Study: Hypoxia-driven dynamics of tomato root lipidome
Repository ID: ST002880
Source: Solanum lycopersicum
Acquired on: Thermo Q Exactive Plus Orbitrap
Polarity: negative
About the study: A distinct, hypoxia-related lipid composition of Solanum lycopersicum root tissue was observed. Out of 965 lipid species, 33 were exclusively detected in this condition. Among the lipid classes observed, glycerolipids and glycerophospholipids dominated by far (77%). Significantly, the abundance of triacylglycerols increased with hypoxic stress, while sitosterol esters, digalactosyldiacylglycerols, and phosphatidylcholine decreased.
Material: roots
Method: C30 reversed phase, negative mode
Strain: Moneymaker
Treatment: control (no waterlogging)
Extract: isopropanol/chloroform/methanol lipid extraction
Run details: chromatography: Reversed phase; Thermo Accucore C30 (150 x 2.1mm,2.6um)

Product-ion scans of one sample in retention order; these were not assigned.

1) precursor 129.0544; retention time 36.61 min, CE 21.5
strong (>30%): 71.076 85.028
medium (5-30%): 61.987 71.070 71.079 101.023

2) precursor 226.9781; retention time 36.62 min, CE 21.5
strong (>30%): 112.984
medium (5-30%): 68.994

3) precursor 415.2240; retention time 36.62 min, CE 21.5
strong (>30%): 65.881 78.875 142.906 344.866

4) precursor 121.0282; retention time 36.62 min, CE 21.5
strong (>30%): 121.028
medium (5-30%): 94.028
weak (<5%): 57.937 61.987 93.033

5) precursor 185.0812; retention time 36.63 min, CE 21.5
strong (>30%): 140.899 141.091 156.894 185.081
medium (5-30%): 123.080 125.096 141.055
weak (<5%): 59.012 70.938 97.065 97.930 141.003 156.997

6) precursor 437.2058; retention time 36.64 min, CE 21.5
strong (>30%): 112.984
medium (5-30%): 68.994
weak (<5%): 70.085

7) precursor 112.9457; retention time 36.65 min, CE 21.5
strong (>30%): 68.994

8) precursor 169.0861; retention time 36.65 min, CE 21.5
strong (>30%): 125.096 169.086
medium (5-30%): 71.049 97.064 125.059
weak (<5%): 50.066 69.033 83.049 117.003 123.080 141.091

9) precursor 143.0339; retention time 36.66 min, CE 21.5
strong (>30%): 55.948 99.044 113.925

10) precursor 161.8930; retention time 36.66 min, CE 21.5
strong (>30%): 161.895
medium (5-30%): 71.076 71.080 125.872
weak (<5%): 62.915 71.071 158.828

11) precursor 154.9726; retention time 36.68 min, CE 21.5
strong (>30%): 112.984
medium (5-30%): 58.990 60.986 68.994
weak (<5%): 101.037 111.044 111.080

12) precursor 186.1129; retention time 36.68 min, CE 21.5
strong (>30%): 125.096 186.113
medium (5-30%): 142.897 158.892
weak (<5%): 97.064 99.924 112.984 113.969

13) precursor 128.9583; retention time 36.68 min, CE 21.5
strong (>30%): 85.028 101.023

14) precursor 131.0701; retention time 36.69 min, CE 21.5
strong (>30%): 85.064 87.044 131.070
medium (5-30%): 113.925 120.833

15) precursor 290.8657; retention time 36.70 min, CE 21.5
strong (>30%): 258.876
medium (5-30%): 164.888
weak (<5%): 112.984 258.847 290.867

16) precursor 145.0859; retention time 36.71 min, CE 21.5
strong (>30%): 83.049 99.080 101.059 115.919 145.086
medium (5-30%): 100.932 116.919
weak (<5%): 57.970 101.932 127.038

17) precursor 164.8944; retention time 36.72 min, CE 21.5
strong (>30%): 164.895
medium (5-30%): 71.071 71.077 121.028
weak (<5%): 71.080 93.033 121.065

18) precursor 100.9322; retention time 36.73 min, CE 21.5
strong (>30%): 100.932
weak (<5%): 57.033 61.088 76.982

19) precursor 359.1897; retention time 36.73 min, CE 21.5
strong (>30%): 64.990 112.984 182.777 233.166 295.182

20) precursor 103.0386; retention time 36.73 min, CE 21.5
strong (>30%): 57.033 103.039
medium (5-30%): 59.049 61.987

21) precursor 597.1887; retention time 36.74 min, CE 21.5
strong (>30%): 115.919 158.974
medium (5-30%): 100.932 112.984
weak (<5%): 144.972 462.886

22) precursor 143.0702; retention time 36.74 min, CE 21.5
strong (>30%): 69.048
medium (5-30%): 75.007 99.044 143.070
weak (<5%): 52.980

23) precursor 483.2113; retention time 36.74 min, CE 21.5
strong (>30%): 71.059 100.932 112.984 115.919 158.974
medium (5-30%): 53.018 88.891

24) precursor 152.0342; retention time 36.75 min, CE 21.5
strong (>30%): 152.034
medium (5-30%): 71.077 71.080 108.044 122.035
weak (<5%): 71.072 71.084 78.958 83.043 137.163

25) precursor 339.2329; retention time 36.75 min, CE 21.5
strong (>30%): 339.233
weak (<5%): 163.111

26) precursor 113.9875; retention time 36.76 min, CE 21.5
strong (>30%): 68.994 69.998
medium (5-30%): 59.049 113.988
weak (<5%): 57.033

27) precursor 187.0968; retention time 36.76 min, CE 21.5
strong (>30%): 125.096 187.097
medium (5-30%): 142.897 143.898 158.892 159.893
weak (<5%): 59.012 75.007 84.937 99.924 112.985 115.038 115.919 126.099 141.127 143.071 143.106 169.050 169.086

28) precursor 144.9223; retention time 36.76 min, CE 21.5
strong (>30%): 83.049 99.080 100.932 101.059 115.919
medium (5-30%): 70.930 127.039
weak (<5%): 52.059

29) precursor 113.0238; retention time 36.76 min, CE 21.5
strong (>30%): 68.994
weak (<5%): 59.049

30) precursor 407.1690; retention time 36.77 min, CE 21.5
strong (>30%): 112.984
medium (5-30%): 68.994
weak (<5%): 143.087 218.864 370.656

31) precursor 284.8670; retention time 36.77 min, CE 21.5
strong (>30%): 252.877
medium (5-30%): 112.984 158.890
weak (<5%): 266.010

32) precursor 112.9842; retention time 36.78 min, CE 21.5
strong (>30%): 68.994
medium (5-30%): 112.984
weak (<5%): 59.049 68.933

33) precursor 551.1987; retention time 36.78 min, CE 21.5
strong (>30%): 112.984
medium (5-30%): 68.994

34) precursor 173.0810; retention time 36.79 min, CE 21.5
strong (>30%): 111.080 173.081
medium (5-30%): 59.012 69.950 78.953 112.984 129.091 155.886
weak (<5%): 69.946 76.957 83.048 112.084 127.111 129.054 129.878 134.859 145.086 156.894

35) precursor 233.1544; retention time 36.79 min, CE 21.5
strong (>30%): 200.939 201.940 233.152
medium (5-30%): 112.984 138.999 157.884 158.892 159.892 188.942
weak (<5%): 87.881 97.065 105.948 120.081 137.003 142.935 144.951 158.884 159.065 176.941 200.866 201.864

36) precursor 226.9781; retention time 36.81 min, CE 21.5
strong (>30%): 112.984
medium (5-30%): 68.994

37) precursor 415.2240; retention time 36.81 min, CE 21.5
strong (>30%): 70.246 70.251
medium (5-30%): 59.441 67.236 83.912 186.052

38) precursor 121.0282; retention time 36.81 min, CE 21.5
strong (>30%): 121.028
medium (5-30%): 70.245 70.249
weak (<5%): 61.987 65.709 92.196 94.028 95.504 104.293 104.302 107.508 115.396

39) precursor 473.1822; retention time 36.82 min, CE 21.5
strong (>30%): 112.984
medium (5-30%): 68.994
weak (<5%): 108.916 273.044 339.849 403.734

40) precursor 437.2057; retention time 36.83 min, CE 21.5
strong (>30%): 112.984
medium (5-30%): 68.994
weak (<5%): 70.084

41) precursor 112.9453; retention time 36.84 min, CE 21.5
strong (>30%): 68.994
weak (<5%): 59.049

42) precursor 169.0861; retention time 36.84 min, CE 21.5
strong (>30%): 125.096 169.086
medium (5-30%): 71.049 123.080 125.059
weak (<5%): 72.049 83.049 97.064 141.091

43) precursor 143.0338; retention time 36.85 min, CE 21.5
strong (>30%): 89.038 99.043 113.925 143.034

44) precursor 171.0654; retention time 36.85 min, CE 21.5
strong (>30%): 76.956 112.984 127.075 171.065
medium (5-30%): 68.994 74.087 74.960 88.101 99.080 102.955 109.064 111.080 127.112 147.973

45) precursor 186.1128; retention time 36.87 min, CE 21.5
strong (>30%): 125.096 186.113
medium (5-30%): 142.897 158.892
weak (<5%): 98.023 112.984 143.035 147.059 169.086

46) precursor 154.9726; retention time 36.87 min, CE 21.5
strong (>30%): 112.984
medium (5-30%): 58.990 60.986 68.994
weak (<5%): 70.899 83.049 101.037 111.044 111.080 154.973

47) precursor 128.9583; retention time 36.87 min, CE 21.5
strong (>30%): 85.028 101.023
medium (5-30%): 100.918

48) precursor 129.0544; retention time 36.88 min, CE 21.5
strong (>30%): 85.028 101.023 129.054
medium (5-30%): 61.987

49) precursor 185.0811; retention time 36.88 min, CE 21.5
strong (>30%): 140.899 141.091 156.894 185.081
medium (5-30%): 123.080 125.096 141.054
weak (<5%): 61.891 74.919 97.064 141.003 156.998

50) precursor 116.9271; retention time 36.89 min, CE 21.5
strong (>30%): 116.927
medium (5-30%): 73.028 99.924
weak (<5%): 59.012 71.049

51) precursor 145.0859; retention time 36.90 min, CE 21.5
strong (>30%): 83.049 100.932 101.059 115.919 145.086
medium (5-30%): 99.080 99.924 101.932 116.919 127.038
weak (<5%): 135.036
